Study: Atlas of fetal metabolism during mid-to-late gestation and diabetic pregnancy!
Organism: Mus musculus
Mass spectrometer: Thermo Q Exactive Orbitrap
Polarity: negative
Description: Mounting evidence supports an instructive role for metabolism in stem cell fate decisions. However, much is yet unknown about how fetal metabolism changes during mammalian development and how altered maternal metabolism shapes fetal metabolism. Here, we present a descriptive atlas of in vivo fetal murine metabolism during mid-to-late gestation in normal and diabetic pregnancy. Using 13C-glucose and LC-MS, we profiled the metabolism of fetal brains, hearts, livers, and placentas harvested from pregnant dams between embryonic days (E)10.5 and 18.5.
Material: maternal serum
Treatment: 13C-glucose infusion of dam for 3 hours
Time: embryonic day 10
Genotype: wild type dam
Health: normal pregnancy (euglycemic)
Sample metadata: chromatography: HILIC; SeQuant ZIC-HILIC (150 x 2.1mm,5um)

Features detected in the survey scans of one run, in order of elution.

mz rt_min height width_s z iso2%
117.0361 7.46 1.4e5 31 - -
90.0171 7.46 1.2e5 37 - -
100.0290 7.46 1.2e5 34 - -
624.0629 7.46 1.0e5 15 - -
133.0400 7.46 9.9e4 25 - -
151.0505 7.46 8.4e4 28 - -
166.0607 7.46 8.1e4 31 - -
364.0179 7.46 7.3e4 24 - -
258.0719 7.46 6.7e4 15 - -
89.0325 7.46 6.7e4 19 - -
80.9635 7.46 5.7e4 349 - -
99.0071 7.46 5.6e4 52 - -
125.9862 7.46 5.6e4 15 - -
179.1178 7.46 5.6e4 22 - -
390.1417 7.46 5.2e4 21 - -
163.9982 7.46 4.8e4 15 - -
126.0262 7.46 4.5e4 15 - -
388.0664 7.46 4.5e4 21 - -
471.0679 7.51 3.4e5 18 - -
125.0027 7.51 3.0e5 21 - -
202.0706 7.51 2.4e5 18 - -
124.0166 7.51 2.3e5 15 - -
145.0539 7.51 2.1e5 12 - -
173.0439 7.51 1.8e5 24 - -
163.0288 7.51 1.4e5 18 - -
145.0655 7.51 1.4e5 12 - -
83.0122 7.51 1.2e5 31 - -
521.0304 7.51 1.0e5 18 - -
374.0347 7.51 8.1e4 18 - -
182.9546 7.51 8.0e4 15 - -
181.0370 7.51 7.9e4 12 - -
179.0805 7.51 7.0e4 28 - -
501.0447 7.51 6.8e4 15 - -
97.0189 7.51 5.7e4 22 - -
326.0399 7.51 4.1e4 15 - -
128.0336 7.56 4.6e5 24 - -
270.0753 7.56 4.0e5 22 1 14
327.0668 7.56 2.5e5 22 1 -
146.0575 7.56 2.1e5 18 - -
382.0469 7.56 1.7e5 31 1 -
343.0441 7.56 1.6e5 27 - -
492.1175 7.56 1.5e5 31 - -
128.0529 7.56 1.4e5 18 - -
123.9847 7.56 1.4e5 18 - -
171.0176 7.56 1.2e5 30 - -
286.9766 7.56 1.2e5 25 - -
129.0564 7.56 1.1e5 18 - -
498.1374 7.56 1.1e5 31 - -
526.1162 7.56 1.1e5 18 - -
272.9985 7.56 1.1e5 25 - -
242.0504 7.56 1.0e5 28 - -
89.0412 7.56 8.9e4 58 - -
372.1059 7.56 8.5e4 15 - -
125.0338 7.56 7.6e4 12 - -
396.0164 7.56 7.1e4 22 - -
96.0156 7.56 6.9e4 34 - -
108.0108 7.56 6.1e4 12 - -
532.1359 7.56 4.7e4 12 - -
130.0402 7.56 4.4e4 15 - -
135.0435 7.56 3.6e4 21 - -
292.0572 7.61 4.4e5 18 1 -
311.1082 7.61 4.1e5 12 - -
335.0936 7.61 3.5e5 34 - -
330.1405 7.61 3.3e5 15 - -
145.0787 7.61 3.2e5 12 1 -
553.1860 7.61 2.3e5 34 1 -
145.0662 7.61 2.1e5 15 - -
191.0546 7.61 1.8e5 27 - -
547.1656 7.61 1.8e5 34 - -
317.1282 7.61 1.5e5 12 - -
113.0339 7.61 1.5e5 18 - -
188.1024 7.61 1.4e5 21 - -
548.1696 7.61 1.4e5 37 - -
167.0421 7.61 1.1e5 21 - -
129.0370 7.61 1.0e5 24 - -
555.1929 7.61 1.0e5 28 - -
257.0347 7.61 9.8e4 64 - -
394.0757 7.61 9.6e4 18 - -
559.2059 7.61 9.5e4 28 - -
552.1868 7.61 8.1e4 28 - -
288.0744 7.61 6.6e4 12 - -
417.9986 7.61 6.5e4 12 - -
221.9828 7.61 6.1e4 28 - -
175.0596 7.61 5.3e4 40 - -
171.1012 7.61 4.9e4 18 - -
98.0231 7.61 4.6e4 24 - -
312.0924 7.66 4.8e5 12 - -
389.1184 7.66 3.9e5 15 - -
237.0479 7.66 3.3e5 9 - -
193.0339 7.66 2.3e5 40 - -
382.1021 7.66 2.2e5 12 - -
103.9973 7.66 2.0e5 165 - -
132.0450 7.66 1.9e5 12 - -
385.1041 7.66 1.9e5 18 - -
114.0180 7.66 1.5e5 12 - -
214.9844 7.66 1.4e5 18 - -
297.9711 7.66 1.3e5 24 - -
253.0554 7.66 7.6e4 15 - -
371.0811 7.66 7.6e4 31 - -
417.1858 7.66 7.5e4 34 - -
